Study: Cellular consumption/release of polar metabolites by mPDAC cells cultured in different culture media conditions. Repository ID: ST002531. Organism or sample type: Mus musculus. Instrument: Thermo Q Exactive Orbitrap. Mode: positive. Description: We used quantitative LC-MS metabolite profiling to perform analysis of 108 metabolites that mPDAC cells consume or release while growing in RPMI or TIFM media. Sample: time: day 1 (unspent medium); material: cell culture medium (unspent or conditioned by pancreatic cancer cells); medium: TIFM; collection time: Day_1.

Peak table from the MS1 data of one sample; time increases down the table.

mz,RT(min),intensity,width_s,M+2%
183.113,11.25,4.3e4,35,-
481.886,11.27,8.0e4,10,-
359.963,11.27,5.9e4,11,-
187.108,11.27,5.0e4,107,-
553.818,11.27,4.7e4,7,-
457.940,11.27,4.5e4,10,-
188.958,11.27,4.5e4,18,-
246.207,11.27,4.3e4,14,-
292.015,11.27,4.1e4,14,-
557.881,11.27,4.1e4,7,-
555.917,11.27,3.8e4,8,-
336.895,11.29,2.0e5,14,-
414.885,11.29,8.1e4,17,-
402.057,11.29,4.1e4,17,-
416.861,11.31,2.1e5,11,-
438.843,11.31,1.7e5,12,-
433.888,11.31,1.4e5,11,-
531.865,11.31,9.0e4,11,-
132.072,11.31,8.1e4,8,-
138.092,11.31,5.4e4,16,-
680.481,11.31,5.0e4,28,-
176.962,11.31,4.7e4,18,-
671.798,11.31,4.6e4,12,-
414.898,11.31,4.4e4,11,-
654.771,11.31,4.3e4,7,-
256.929,11.31,4.2e4,19,-
157.061,11.31,4.2e4,40,-
350.328,11.31,3.9e4,51,-
424.016,11.33,6.1e4,8,-
460.825,11.33,5.5e4,8,-
168.102,11.33,3.9e4,10,-
230.099,11.35,9.5e5,13,-
353.922,11.35,1.5e5,13,-
229.095,11.35,5.3e4,11,-
392.289,11.35,4.7e4,66,-
536.821,11.35,4.7e4,10,-
232.095,11.35,4.5e4,12,-
252.081,11.37,9.7e4,12,-
534.858,11.37,4.5e4,11,-
460.868,11.37,4.3e4,22,-
204.046,11.37,3.9e4,8,-
358.877,11.39,1.4e5,16,-
357.935,11.39,4.4e4,16,-
218.126,11.41,5.1e4,16,-
419.317,11.41,3.9e4,42,-
174.113,11.43,4.3e5,20,-
478.836,11.43,1.1e5,22,-
132.072,11.43,7.2e4,22,-
338.903,11.43,6.9e4,25,-
436.880,11.43,5.8e4,19,-
192.160,11.43,4.2e4,49,-
278.212,11.43,3.9e4,26,-
144.102,11.45,8.4e4,31,-
266.110,11.45,6.3e4,13,-
278.911,11.45,4.8e4,24,-
225.017,11.47,4.1e4,12,-
166.065,11.47,3.9e4,10,-
261.038,11.49,4.0e5,14,-
138.059,11.49,3.7e5,36,-
243.027,11.49,3.3e5,17,-
278.064,11.49,3.0e5,20,-
283.020,11.49,2.9e5,19,-
132.066,11.49,5.9e4,7,-
309.016,11.49,4.0e4,11,-
402.979,11.49,3.9e4,16,-
122.071,11.51,3.7e5,13,-
174.615,11.51,7.4e4,22,-
262.051,11.53,1.5e5,36,-
240.926,11.53,1.4e5,35,-
212.087,11.53,6.9e4,17,-
308.075,11.53,6.1e4,14,-
273.038,11.53,4.5e4,16,-
257.223,11.53,3.8e4,36,-
198.098,11.55,2.0e5,13,-
212.106,11.55,9.3e4,33,-
219.006,11.55,8.3e4,12,-
313.030,11.55,5.8e4,12,-
458.862,11.55,5.0e4,20,-
386.994,11.55,4.3e4,16,-
260.054,11.55,3.8e4,11,-
185.069,11.57,1.0e5,12,-
380.859,11.57,9.9e4,25,-
231.125,11.57,3.7e4,6,-
244.080,11.59,5.2e5,16,-
203.053,11.59,4.6e5,17,-
272.127,11.59,2.8e5,11,-
104.067,11.59,4.6e4,50,-
260.161,11.59,3.8e4,56,-
174.128,11.59,3.8e4,17,-
135.121,11.63,5.7e4,21,-
114.062,11.63,4.0e4,18,-
300.193,11.63,3.9e4,22,-
300.893,11.65,7.8e4,22,-
255.131,11.65,4.9e4,11,-
257.108,11.67,7.4e4,12,-
222.118,11.67,6.3e4,10,-
360.885,11.67,5.3e4,25,-
673.801,11.67,4.5e4,22,-
141.079,11.67,4.4e4,22,-
114.071,11.67,3.9e4,12,-
134.118,11.69,8.3e5,23,-
140.156,11.69,2.9e5,23,-
262.908,11.69,1.4e5,24,-
349.213,11.69,5.9e4,31,-
186.077,11.69,5.4e4,31,-
132.073,11.69,5.0e4,23,-
637.997,11.69,4.0e4,16,-
484.118,11.71,9.9e4,21,-
104.111,11.71,6.0e4,13,-
599.141,11.71,6.0e4,12,-
484.833,11.71,4.2e4,18,-
111.056,11.71,3.7e4,83,-
142.949,11.73,2.3e5,33,-
404.866,11.73,4.5e4,18,-
114.062,11.75,5.4e4,13,-
183.975,11.77,1.2e5,24,-
584.090,11.77,8.1e4,13,-
398.070,11.77,5.3e4,13,-
424.042,11.77,4.9e4,7,-
380.895,11.77,3.9e4,23,-
183.172,11.79,8.7e4,17,-
159.500,11.79,5.9e4,24,-
673.299,11.79,4.2e4,34,-
291.131,11.81,2.2e5,12,-
318.126,11.81,8.1e4,31,-
301.164,11.83,3.3e5,12,-
331.155,11.83,9.2e4,13,-
114.071,11.83,5.4e4,47,-
337.173,11.85,4.7e4,39,-
197.087,11.85,3.9e4,10,-
364.066,11.87,2.0e5,15,-
608.239,11.87,1.2e5,15,-
130.062,11.87,6.9e4,163,-
212.106,11.89,1.0e5,22,-
333.087,11.89,4.0e4,34,-
110.072,11.89,3.9e4,68,-
203.151,11.91,9.9e4,18,-
276.145,11.91,4.7e4,47,-
353.137,11.91,4.1e4,10,-
199.033,11.93,1.9e5,10,-
177.051,11.93,1.9e5,10,-
308.092,11.93,1.5e5,64,-
543.051,11.93,8.5e4,11,-
471.061,11.93,7.5e4,18,-
159.502,11.93,5.8e4,7,-
173.093,11.93,4.9e4,34,-
356.042,11.93,4.7e4,8,-
216.186,11.93,4.6e4,16,-
152.057,11.93,4.6e4,25,-
216.124,11.93,4.3e4,24,-
339.015,11.93,4.3e4,11,-
673.801,11.93,4.0e4,11,-
173.129,11.93,3.9e4,71,-
339.056,11.93,3.8e4,17,-
449.078,11.95,6.2e5,15,9
225.017,11.95,3.2e5,12,-
243.027,11.95,2.6e5,12,-
127.039,11.95,1.6e5,13,-
298.053,11.95,1.1e5,12,-
212.085,11.95,1.0e5,59,-
388.159,11.95,9.9e4,12,-
709.107,11.95,8.8e4,8,-
687.125,11.95,8.8e4,10,-
521.069,11.95,8.6e4,11,-
114.062,11.95,5.6e4,19,-
166.087,11.95,5.4e4,35,-
375.123,11.95,4.7e4,24,-
200.104,11.95,4.7e4,45,-
424.961,11.95,4.1e4,16,-
283.020,11.97,9.5e5,15,-
261.038,11.97,4.9e5,13,-
211.178,11.97,3.7e5,17,-
207.006,11.97,1.6e5,12,-
315.159,11.97,7.9e4,15,-
638.184,11.97,6.9e4,8,-
434.240,11.97,6.2e4,10,-
187.001,11.97,5.5e4,12,-
159.504,11.97,5.3e4,12,-
140.011,11.97,5.3e4,10,-
352.064,11.97,3.9e4,8,-
360.997,11.99,9.2e4,16,-
402.979,11.99,8.9e4,17,-
284.054,11.99,6.1e4,15,-
565.032,11.99,4.4e4,8,-
266.043,11.99,4.3e4,13,-
168.066,11.99,4.1e4,50,-
335.023,11.99,4.0e4,7,-
168.069,11.99,3.9e4,17,-
86.060,12.01,1.9e5,66,-
305.002,12.01,1.4e5,16,-
81.045,12.03,7.4e5,60,-
277.104,12.05,6.8e5,11,-
115.064,12.05,8.1e4,70,-
370.075,12.05,5.9e4,11,-
300.180,12.07,2.1e5,12,-
287.137,12.07,1.9e5,12,-
265.199,12.07,4.6e4,23,-
216.688,12.09,2.8e5,21,-
251.097,12.09,7.2e4,36,-
107.100,12.09,3.7e4,23,-
